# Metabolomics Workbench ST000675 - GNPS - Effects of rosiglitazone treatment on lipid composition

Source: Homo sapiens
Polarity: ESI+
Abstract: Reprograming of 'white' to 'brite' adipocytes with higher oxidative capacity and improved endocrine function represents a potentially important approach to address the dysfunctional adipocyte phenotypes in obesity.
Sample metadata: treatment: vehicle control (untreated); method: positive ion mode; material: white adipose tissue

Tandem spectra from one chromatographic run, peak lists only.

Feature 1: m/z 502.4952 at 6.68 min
> 264.2685   999
> 502.5026   939

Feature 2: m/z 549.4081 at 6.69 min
> 549.4072   999
> 265.2030   202
> 429.3220   161
> 489.2511   137
> 145.1072   103
> 119.0856   102
> 209.1356   90
> 133.1030   81
> 283.2059   78
> 131.0807   71
> 211.1499   68
> 199.1553   66
> 175.1481   62
> 133.0653   54
> 145.0995   37
> 279.2114   26

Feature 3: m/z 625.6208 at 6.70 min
> 608.3958   999
> 552.3303   357
> 496.2733   332
> 625.6241   214
> 88.1132   81
> 495.2709   79
> 440.2098   46
> 551.3513   36
> 328.0763   34
> 592.3782   33
> 607.3997   32
> 520.5009   31
> 383.1471   30

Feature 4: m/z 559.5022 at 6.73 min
> 524.4663   999
> 559.4981   624
> 315.2821   160
> 285.2353   152
> 284.2314   142
> 314.2719   113
> 542.4722   100
> 522.4623   96
> 313.2737   88
> 316.2807   80
> 341.2976   71
> 286.2427   64
> 384.3292   59
> 287.2477   51
> 370.3127   47
> 283.2259   45
> 258.2130   41
> 259.2179   34
> 542.5026   33
> 312.2545   31
> 524.5082   30
> 523.4626   30

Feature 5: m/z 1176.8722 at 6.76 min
> 1176.8733   999
> 638.4798   143
> 637.4803   120
> 309.2796   65
> 638.3283   8
> 353.2950   7
> 621.3252   6

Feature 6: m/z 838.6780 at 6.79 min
> 838.6713   999
> 565.4153   216
> 821.4535   139
> 577.5184   122
> 575.5107   108
> 785.6316   96
> 547.3943   87
> 521.3865   72
> 507.3979   71
> 803.6314   61
> 539.3898   57
> 821.6403   55
> 803.6029   55
> 547.4120   54
> 653.5402   48
> 184.0764   47
> 589.4924   44
> 563.4595   43
> 820.6575   43
> 591.4877   42
> 761.6130   41
> 525.4195   39

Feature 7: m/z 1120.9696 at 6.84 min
> 582.5122   999
> 547.4747   519
> 521.4549   449
> 1120.9645   196
> 556.4935   191
> 311.2585   177
> 337.2717   164
> 285.2431   153
> 565.4850   115
> 339.2905   43
> 283.2274   37
> 539.4683   34

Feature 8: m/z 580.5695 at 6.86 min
> 563.4669   999
> 313.2747   803
> 517.4667   352
> 545.4612   321
> 233.1921   262
> 285.2449   261
> 215.1840   227
> 547.4651   161
> 205.1595   148
> 461.4153   148
> 311.2579   121
> 517.4478   117
> 135.1160   100
> 337.2750   95
> 307.2298   90
> 281.2531   86
> 59.0657   86
> 159.1199   65
> 339.2907   63
> 545.4431   60
> 307.2143   45
> 580.5754   41

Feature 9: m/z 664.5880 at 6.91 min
> 664.5865   999
> 100.1126   278
> 604.4324   206
> 319.1921   157
> 320.1967   103
> 647.4681   86
> 647.5536   70
> 294.1773   58
> 629.5421   42
> 608.3874   42
> 549.5024   40
> 309.2773   37
> 377.2542   33
> 591.3846   31
> 83.0878   30
> 604.4047   21
> 603.4197   16
> 321.2014   15

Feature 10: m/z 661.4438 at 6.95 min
> 661.4384   999
> 605.3788   273
> 549.3154   215
> 493.2541   136
> 468.3778   63
> 437.1895   38
> 314.2769   36
> 313.2761   16
> 381.1353   12

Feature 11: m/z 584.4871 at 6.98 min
> 549.4815   999
> 409.3326   830
> 479.4083   624
> 285.2058   366
> 286.2440   106
> 313.2720   77
> 339.2794   66
> 547.4681   65
> 451.3880   62
> 567.4667   60
> 381.2927   52
> 567.5010   51
> 437.3659   49
> 337.2859   49
> 310.2465   45
> 285.2435   43
> 312.2607   42
> 287.2484   41
> 341.2861   39
> 265.2556   38
> 315.2777   38

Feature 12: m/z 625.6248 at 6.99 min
> 625.6263   999
> 608.4977   871
> 534.5334   757
> 590.4872   755
> 351.2565   436
> 352.2585   354
> 313.2706   347
> 552.5300   345
> 74.0986   287
> 264.2724   249
> 314.2827   238
> 608.3842   236
> 516.5201   232
> 277.2077   164
> 278.2198   96
> 327.2607   92
> 379.2766   75
> 328.2508   69
> 59.0619   59
> 278.2098   43
> 59.0718   39
> 314.2618   34

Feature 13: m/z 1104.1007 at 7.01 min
> 534.5243   999
> 552.5364   429
> 264.2693   96
> 516.5136   67

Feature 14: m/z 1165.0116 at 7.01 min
> 574.5175   999
> 613.4820   728
> 1165.0131   674

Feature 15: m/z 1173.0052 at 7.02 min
> 608.5252   999
> 582.5148   709
> 573.4890   618
> 1173.0125   427
> 547.4651   385
> 591.4934   366
> 534.5201   276
> 337.2714   238
> 608.5466   177
> 311.2524   147
> 552.5274   146
> 574.5258   112
> 547.4974   109
> 534.5479   72
> 811.6293   59
> 552.5364   49
> 311.2757   37

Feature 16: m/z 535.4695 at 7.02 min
> 535.4731   999
> 264.2711   349
> 265.2721   279
> 283.2834   73
> 517.5153   50
> 440.1436   44
> 252.2652   41
> 398.0374   37
> 282.2790   28
> 121.1016   20
> 307.1186   20
> 149.1347   20
> 253.2725   17
> 83.0889   15
> 243.2075   11
> 237.2248   11

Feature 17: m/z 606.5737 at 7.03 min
> 339.2940   999
> 571.4684   724
> 606.5795   527
> 589.4830   389
> 233.1868   188
> 335.2601   179
> 589.4291   173
> 333.2250   98
> 149.1328   87
> 335.2467   65
> 307.2274   62
> 135.1146   62
> 311.2693   31

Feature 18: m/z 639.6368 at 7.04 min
> 622.3138   999
> 639.6339   215
> 566.3452   153
> 88.1133   149
> 566.2605   133
> 509.1718   131
> 510.1926   117
> 566.2352   92
> 510.2832   68
> 622.3945   64
> 534.5202   60
> 223.0480   51
> 622.4172   43
> 604.4846   42
> 338.2771   40
> 509.2691   39
> 453.1335   37
> 271.1934   35
> 59.0648   33
> 271.2077   32

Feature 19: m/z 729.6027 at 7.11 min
> 337.2751   999
> 338.2784   910
> 588.5451   561
> 393.2963   535
> 392.2939   421
> 711.5542   71
> 461.2849   64
> 460.2847   58
> 340.2939   57
> 307.2999   53
> 587.5388   49
> 295.3185   49
> 339.2897   46
> 308.3011   45
> 294.3162   45
> 390.2775   43
> 391.2829   31

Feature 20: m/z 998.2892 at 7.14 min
> 998.2969   999
> 355.0678   257
> 429.0851   174
> 371.1005   159
> 281.0537   111
> 445.1187   96
> 341.0193   69
> 503.0956   58
> 601.5198   55
> 355.0944   53
> 963.2414   52
> 558.5264   44
> 508.4003   42
> 507.3793   34
> 503.1128   33
> 266.9988   30
> 963.2740   29
> 299.2577   26
> 297.0826   19
> 295.1032   19
> 285.2438   19
> 564.3956   18

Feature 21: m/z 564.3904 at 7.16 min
> 415.3593   999
> 564.3914   535
> 151.0757   321
> 191.1075   122
> 205.1243   119
> 177.0933   104
> 416.3694   62
> 219.1406   31

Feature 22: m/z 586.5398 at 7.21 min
> 551.4944   999
> 586.5342   516
> 313.2680   200
> 314.2762   165
> 312.2615   149
> 340.2943   142
> 286.2469   133
> 341.2976   119
> 315.2811   109
> 287.2495   90
> 569.5004   90
> 285.2427   77
> 311.2573   77
> 339.2886   61
> 550.4940   44
> 549.4908   31

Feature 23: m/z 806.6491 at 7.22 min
> 806.6395   999
> 771.6110   183
> 507.3716   178
> 509.3810   125
> 601.5182   95
> 789.6059   88
> 575.5096   78
> 533.3904   41
> 493.3894   38
> 505.3436   32
> 789.6338   30
> 753.5887   26
> 617.5037   25
> 533.3719   25
> 184.0742   25
> 227.1309   24
> 789.6627   21
> 573.4742   21
> 511.3626   19
> 491.3593   18
> 591.5202   17
> 515.3666   17

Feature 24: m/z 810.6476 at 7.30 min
> 810.6522   999
> 537.3809   249
> 549.4894   162
> 539.3892   104
> 727.5926   88
> 793.6212   81
> 617.5090   41
> 565.4114   41
> 511.3611   39
> 759.6165   37
> 481.3875   37
> 479.3736   36
> 775.6003   28
> 757.6046   28
> 575.5087   27
> 519.3741   25
> 475.3295   25
> 747.6120   25
> 577.5264   25
> 467.3704   24
> 505.3879   22
> 495.4050   22

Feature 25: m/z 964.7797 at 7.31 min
> 964.7751   999
> 895.7392   114
> 617.5108   59
> 911.7280   54
> 929.7526   37
> 601.5217   31
> 615.4895   25
> 619.5286   25
> 877.7369   23
> 603.5276   22
> 645.4671   22
> 913.7418   22
> 811.6473   19
> 773.6046   18
> 877.7104   18
> 545.3801   17
> 599.5108   17
> 647.4994   17
> 633.5100   17
> 911.6851   17
> 611.4666   16
> 627.4518   15

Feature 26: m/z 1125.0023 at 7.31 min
> 584.5262   999
> 549.4872   873
> 523.4732   603
> 541.4062   284
> 558.5102   248
> 313.2733   247
> 311.2569   241
> 558.4344   208
> 567.4929   173
> 541.4746   67
> 285.2436   56
> 515.4156   36

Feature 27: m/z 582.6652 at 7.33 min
> 547.4738   999
> 311.2573   404
> 337.2701   387
> 285.2390   284
> 549.4926   216
> 339.2924   159
> 533.4893   155
> 565.5438   80
> 283.2196   70
> 263.2357   63
> 283.2363   56
> 313.2821   54
> 165.0882   50
> 211.1993   41
> 565.4592   40
> 565.4836   40
> 547.5248   39
> 265.2531   36

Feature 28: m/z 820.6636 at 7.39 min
> 820.6617   999
> 547.3997   264
> 785.6288   241
> 575.5061   236
> 523.4029   131
> 521.3834   88
> 803.6277   87
> 577.5206   72
> 549.4009   52
> 211.1326   44
> 662.4803   43
> 803.6611   43
> 529.3817   40
> 601.5056   28
> 505.3928   27
> 573.4818   22
> 767.6076   22
> 774.6024   20
> 603.4459   19
> 503.3768   19
> 519.3709   19
> 507.3970   19

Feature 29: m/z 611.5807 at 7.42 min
> 576.5059   999
> 313.2733   672
> 314.2771   656
> 338.2772   639
> 337.2733   592
> 594.5181   132
> 340.2936   114
> 312.2632   92
> 339.2912   85
> 311.2593   84
> 263.2379   77
> 264.2413   69
> 575.5050   40

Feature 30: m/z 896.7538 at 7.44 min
> 896.7466   999
> 827.7115   430
> 843.7083   189
> 467.3774   106
> 547.4686   97
> 575.5043   93
> 491.3745   91
> 505.3894   85
> 587.4644   82
> 605.4802   80
> 733.6008   75
> 571.4736   68
> 453.3577   66
> 747.6123   61
> 477.3562   61
> 463.3432   59
> 563.4815   52
> 825.6879   48
> 481.3868   43
> 861.6998   36
> 701.5753   35
> 531.4378   34

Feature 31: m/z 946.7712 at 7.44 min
> 911.7240   999
> 928.7063   760
> 604.6042   720
> 893.7260   630
> 877.7199   594
> 631.4889   482
> 629.4730   365
> 615.5001   298
> 617.5117   261
> 793.6391   239
> 264.2672   225
> 599.5045   208
> 601.5133   205
> 531.4041   183
> 622.6055   135
> 529.3900   127
> 811.6308   126
> 611.4594   126
> 633.5128   108
> 647.4869   104
> 929.7115   101
> 789.6309   88

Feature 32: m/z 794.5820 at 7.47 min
> 132.1381   999
> 759.6139   618
> 521.3818   584
> 495.3687   535
> 603.5363   504
> 777.6191   263
> 497.3763   188
> 577.5205   187
> 503.3698   112
> 465.3920   111
> 549.4956   103
> 575.5168   101
> 699.2712   90
> 605.4716   87
> 521.4538   81
> 477.3603   79
> 743.5950   77
> 505.3923   77
> 313.2694   73
> 520.3878   68
> 439.3531   67
> 213.1138   67

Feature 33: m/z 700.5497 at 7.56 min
> 700.5569   999
> 523.4739   132
> 595.4786   106
> 403.2818   90
> 426.3310   77
> 407.3228   76
> 455.3601   74
> 525.4834   74
> 683.5417   73
> 379.2837   72
> 411.3466   71
> 405.3052   65
> 683.5082   62
> 495.4455   61
> 427.3437   59
> 425.3218   53
> 524.4784   48
> 381.3047   46
> 665.5718   44
> 602.5295   42
> 427.3100   41
> 454.3540   37

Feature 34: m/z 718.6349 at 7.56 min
> 718.6355   999
> 100.1142   363
> 603.5369   304
> 658.4839   284
> 319.1952   153
> 327.2906   140
> 320.1976   94
> 392.2908   94
> 489.3780   64
> 321.2148   62
> 701.5229   45
> 375.2273   41
> 603.5099   38
> 526.4929   36
> 611.2637   33
> 184.0685   32
> 577.5032   30
> 461.3233   29
> 610.2451   22
> 261.2223   22
> 577.5438   22
> 440.3793   21

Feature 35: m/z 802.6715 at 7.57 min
> 802.6669   999
> 309.2796   101
> 283.2650   85
> 511.4008   58
> 546.3922   52
> 767.6233   51
> 469.3469   39
> 785.6385   38
> 508.4033   34
> 529.3605   33
> 615.5060   29
> 785.6036   24
> 515.4106   22
> 184.0746   18
> 523.4753   18
> 505.3900   17
> 504.3813   17
> 496.3717   17
> 313.2853   16
> 784.5897   16
> 767.6526   16
> 590.4803   14

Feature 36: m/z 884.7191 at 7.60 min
> 884.7159   999
> 523.4727   180
> 815.6767   135
> 559.4351   44
> 587.4675   35
> 577.4490   32
> 693.5655   30
> 589.4825   29
> 867.7164   27
> 799.6819   26
> 866.7045   24
> 590.4899   24
> 275.2021   22
> 628.4647   22
> 439.3439   19
> 816.6862   18
> 467.3744   18
> 611.4671   17
> 867.6882   15
> 491.3737   15
> 605.4752   15
> 313.2760   14

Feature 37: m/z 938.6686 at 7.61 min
> 853.7290   999
> 467.3749   629
> 575.5047   575
> 869.7245   510
> 507.4028   508
> 920.7563   384
> 613.4828   354
> 591.5001   325
> 547.4001   298
> 589.4841   280
> 313.2743   240
> 531.4059   225
> 851.7120   207
> 491.3742   186
> 597.4877   185
> 573.4886   174
> 769.6315   155
> 489.3578   150
> 787.6480   124
> 745.5982   119
> 529.3903   114
> 785.6342   112

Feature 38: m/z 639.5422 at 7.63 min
> 639.5457   999
> 604.5295   894
> 339.2848   159
> 622.5396   146
> 478.4020   108
> 341.2978   105
> 340.2923   93
> 464.3816   89
> 380.2969   86
> 379.2844   76
> 341.2738   76
> 534.4640   76
> 562.4933   73
> 603.5241   69
> 342.2742   68
> 533.4542   62
> 342.2995   61
> 463.3782   55
> 338.2729   45
> 602.5295   44
> 382.3028   30
> 337.2695   29

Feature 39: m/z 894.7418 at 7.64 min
> 894.7389   999
> 603.4626   360
> 563.4675   358
> 591.4998   284
> 587.4688   279
> 843.7026   183
> 859.7014   166
> 547.4754   63
> 575.5025   60
> 841.6924   54
> 549.4856   39
> 825.7018   38
> 279.2325   28
> 589.4890   22
> 717.5614   22
> 467.3763   21
> 313.2748   19
> 731.5833   19
> 615.4975   18
> 585.4582   18
> 353.2695   17
> 325.2395   17

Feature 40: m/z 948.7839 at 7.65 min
> 948.7823   999
> 879.7430   167
> 895.7389   142
> 913.7499   141
> 629.4802   70
> 613.4867   60
> 601.5231   51
> 813.6620   51
> 633.5081   50
> 877.7359   50
> 631.4889   46
> 531.4031   43
> 491.3795   39
> 599.5053   37
> 619.5262   37
> 503.3751   36
> 795.6498   32
> 615.4906   31
> 617.5155   26
> 771.6143   22
> 885.7364   21
> 615.5125   21

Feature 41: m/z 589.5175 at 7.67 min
> 589.5201   999
> 554.5118   228
> 315.2815   117
> 314.2787   91
> 316.2839   53
> 313.2753   42
> 553.5139   21
> 552.5157   10
> 551.5067   10
> 327.2888   10
> 572.5168   9

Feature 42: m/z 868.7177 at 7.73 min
> 851.6615   999
> 309.2800   299
> 523.4715   148
> 799.6831   82
> 577.4457   69
> 833.6738   46
> 816.6809   41
> 551.3936   35
> 605.4805   32
> 693.5575   31
> 561.4536   31

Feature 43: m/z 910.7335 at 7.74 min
> 910.7332   999
> 841.6956   150
> 549.4890   149
> 825.6985   33
> 585.4490   33
> 551.5012   30
> 587.4711   25
> 603.4587   25
> 467.3777   25
> 491.3769   21
> 892.7239   21
> 489.3549   20
> 857.7147   17
> 619.4578   17
> 631.5016   16
> 313.2730   16
> 893.6966   16
> 463.3450   16
> 275.1994   15
> 907.8442   15
> 453.3526   15
> 613.4800   13

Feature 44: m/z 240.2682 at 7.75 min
> 240.2698   999
> 127.0875   213
> 85.0414   132
> 223.1096   129
> 195.1196   103
> 223.1418   100
> 163.0776   92
> 55.0569   78
> 133.0865   66
> 84.0842   61
> 157.9707   48
> 149.0239   47
> 69.0736   44
> 57.0761   43
> 207.0375   41
> 198.0920   27
> 153.0934   24
> 97.0397   19
> 73.0325   16
> 55.0630   14
> 180.9845   13
> 164.0858   12

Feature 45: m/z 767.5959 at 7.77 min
> 767.5961   999
> 575.5010   497
> 750.5641   281
> 494.3268   148
> 722.5760   136
> 470.3281   101
> 732.6319   48
> 732.5601   34
> 130.0672   30
> 576.4932   28
> 578.5084   24
> 496.3495   19
> 480.4228   17
> 452.3457   15
> 337.2712   15

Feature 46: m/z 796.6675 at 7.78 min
> 796.6635   999
> 761.6256   320
> 523.3989   290
> 497.3810   222
> 577.5170   117
> 495.3686   110
> 605.5513   77
> 575.5019   56
> 313.2749   44
> 505.3843   38
> 339.2889   38
> 779.6432   37
> 465.3937   30
> 745.6224   30
> 213.1121   28
> 549.4868   22
> 489.3961   21
> 477.3545   20
> 591.5144   19
> 493.4312   19
> 517.4193   18
> 449.3587   17

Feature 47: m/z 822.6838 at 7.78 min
> 822.6738   999
> 523.3972   354
> 549.4144   255
> 787.6441   217
> 577.5188   130
> 805.6534   90
> 531.4031   60
> 603.5349   53
> 505.3845   43
> 339.2900   42
> 548.4097   35
> 211.1337   30
> 549.4958   29
> 522.3909   28
> 579.5264   28
> 575.5059   27
> 547.4755   27
> 771.6413   23
> 605.4794   21
> 805.6121   21
> 525.3795   21
> 769.6235   19

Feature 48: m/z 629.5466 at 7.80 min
> 629.5483   999
> 524.4672   197
> 356.2843   185
> 355.2773   177
> 354.2724   144
> 357.2919   128
> 552.5007   126
> 384.3154   106
> 383.3082   95
> 523.4564   92
> 353.2677   85
> 358.2969   84
> 382.3028   76
> 412.3414   67
> 385.3263   56
> 411.3426   47
> 381.2937   37
> 522.4637   36
> 551.5017   35
> 329.2571   33
> 327.2554   30
> 611.5952   30

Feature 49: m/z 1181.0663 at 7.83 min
> 612.5554   999
> 577.5196   783
> 551.5019   771
> 313.2737   282
> 339.2905   266
> 586.5447   246
> 1181.0646   185
> 595.5270   138
> 569.5160   51
> 569.4284   32

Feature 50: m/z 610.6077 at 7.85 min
> 575.5027   999
> 313.2747   412
> 337.2736   353
> 339.2865   125
> 577.5139   106
> 311.2565   88
> 593.5069   62
> 575.5480   61
> 263.2389   59
> 257.2480   55
> 543.5014   40
> 593.5272   36

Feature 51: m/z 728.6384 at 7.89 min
> 455.3732   999
> 693.6102   660
> 551.5013   640
> 728.6379   417
> 711.6010   330
> 433.3329   314
> 595.4799   269
> 711.5583   234
> 523.4747   181
> 313.2704   172
> 439.3755   104
> 465.3975   93
> 483.4003   78
> 407.3091   73
> 467.4093   70
> 454.3603   64
> 550.4895   64
> 623.5115   58
> 337.2859   51
> 405.3051   50
> 317.2526   50
> 643.5282   47

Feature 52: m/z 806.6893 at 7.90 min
> 771.6457   999
> 491.4117   187
> 517.4270   158
> 575.4989   127
> 601.5146   121
> 507.3741   112
> 573.4894   107
> 533.3885   96
> 599.5002   96
> 465.3630   92
> 571.4755   84
> 493.4003   78
> 545.4557   77
> 789.6705   71
> 489.3962   70
> 519.4501   59
> 547.4660   58
> 577.5299   49
> 493.4217   49
> 789.6391   41
> 788.6874   35

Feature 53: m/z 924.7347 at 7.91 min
> 855.7430   999
> 575.5043   431
> 871.7378   409
> 491.3728   398
> 467.3706   349
> 633.5098   262
> 747.6133   243
> 853.7317   226
> 615.5011   222
> 599.5051   212
> 453.3573   192
> 761.6266   173
> 477.3557   172
> 505.3872   169
> 889.7130   155
> 729.6021   108
> 593.5112   101
> 907.7074   99
> 591.4961   90
> 577.5146   81
> 313.2737   75
> 481.3852   65

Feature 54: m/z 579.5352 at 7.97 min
> 561.5763   999
> 561.5273   974
> 579.5324   756
> 266.2859   635
> 337.2739   557
> 267.2874   529
> 312.3258   230
> 313.3299   213
> 311.2575   159
> 284.2906   86
> 339.2887   72
> 285.2985   61
> 263.2385   58
> 317.3052   46
> 245.2241   44
> 313.2754   36
> 560.5799   32

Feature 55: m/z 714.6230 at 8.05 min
> 523.4714   999
> 714.6185   394
> 491.4129   376
> 313.2704   144
> 697.5928   132
> 285.2446   108
> 527.4043   104
> 525.4680   86
> 415.2881   64
> 541.4788   62
> 525.4034   60
> 679.5704   56
> 161.1349   55
> 524.4718   53
> 632.5295   47
> 451.3681   41
> 547.4727   39
> 417.3037   36
> 493.4332   34
> 440.3505   31
> 469.3364   31

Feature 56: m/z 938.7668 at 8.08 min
> 938.7648   999
> 869.7238   211
> 577.5198   201
> 613.4839   57
> 853.7310   50
> 631.4918   48
> 587.4642   40
> 920.7572   32
> 605.4785   29
> 575.5051   27
> 275.2025   26
> 491.3772   25
> 507.4034   21
> 467.3753   20
> 493.3920   20
> 589.4813   19
> 851.7112   18
> 517.3926   16
> 747.6116   16
> 647.4868   15
> 313.2751   15
> 629.4795   14

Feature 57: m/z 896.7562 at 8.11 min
> 896.7490   999
> 551.5025   224
> 605.4713   189
> 827.7060   157
> 491.3707   88
> 587.4666   72
> 844.7179   71
> 481.3877   68
> 861.7106   68
> 843.7022   62
> 589.4783   61
> 879.7176   58
> 549.4860   57
> 721.5948   40
> 467.3729   32
> 588.4689   31
> 878.7440   27
> 571.4707   26
> 577.5138   25
> 275.2023   25
> 505.3913   25
> 313.2742   23

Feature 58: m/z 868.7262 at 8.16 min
> 868.7227   999
> 523.4728   189
> 535.3995   135
> 595.4578   132
> 561.4543   105
> 577.5201   105
> 509.3842   102
> 693.5668   67
> 851.6952   64
> 589.4817   60
> 817.6917   44
> 551.5023   38
> 577.4492   37
> 773.6290   37
> 833.6819   32
> 623.4899   32
> 517.3896   29
> 791.6413   25
> 605.4736   22
> 491.3763   21
> 833.7144   15
> 313.2761   14

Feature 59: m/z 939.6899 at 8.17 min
> 870.7275   999
> 578.5227   649
> 577.5213   375
> 821.6293   339
> 854.7330   322
> 939.6761   314
> 769.5953   225
> 835.6380   213
> 921.7573   210
> 614.4854   204
> 588.4744   132
> 613.4802   97
> 815.6091   96
> 852.7222   88
> 632.4915   88
> 631.4866   75
> 275.2007   68
> 491.3763   67
> 492.3770   65
> 829.6143   65
> 648.4920   62
> 467.3686   60

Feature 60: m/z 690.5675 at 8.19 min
> 467.4126   999
> 655.5716   770
> 673.5794   579
> 473.3650   360
> 341.3033   251
> 339.2900   216
> 445.3294   208
> 389.3066   180
> 391.3178   163
> 161.1310   123
> 417.2971   98
> 315.2715   66
> 297.2561   51
> 335.2700   49
> 417.3392   49
> 313.2708   45
> 405.3225   44
> 211.2043   43
> 317.2841   37
> 183.1737   34
> 231.2062   33
> 217.2049   32

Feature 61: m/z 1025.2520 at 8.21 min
> 1025.2490   999
> 309.2810   191
> 1007.7615   48
> 310.2807   42
> 1016.7474   30
> 577.5203   28
> 654.5611   28
> 1016.7751   21
> 634.4977   16
> 331.1838   16
> 578.5197   16
> 1006.8109   14
> 414.2580   13
> 605.5603   11
> 413.2632   9
> 375.2125   8
> 310.2933   6
> 740.5527   6
> 177.1084   6

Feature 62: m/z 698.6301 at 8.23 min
> 698.6205   999
> 88.1134   270
> 551.5000   70
> 425.3243   52
> 523.4696   50
> 310.2836   43
> 467.4138   41
> 579.5408   40
> 495.4307   38
> 663.6091   33
> 495.4499   31
> 439.3727   30
> 381.2973   21
> 309.2833   21
> 549.4841   20
> 681.5823   18
> 313.2693   15
> 681.4248   13
> 311.2912   12
> 550.5095   12
> 383.3211   11
> 88.0801   11

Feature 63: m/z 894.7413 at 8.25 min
> 894.7389   999
> 843.7054   333
> 587.4670   255
> 877.7094   220
> 621.4711   212
> 551.5026   209
> 549.4888   173
> 859.6994   158
> 603.4608   142
> 721.5986   105
> 773.6285   94
> 505.3888   56
> 535.3978   49
> 275.2014   47
> 589.4859   41
> 291.1947   41
> 719.5816   40
> 577.5214   39
> 595.4548   29
> 313.2733   29
> 491.3731   28
> 759.6100   27
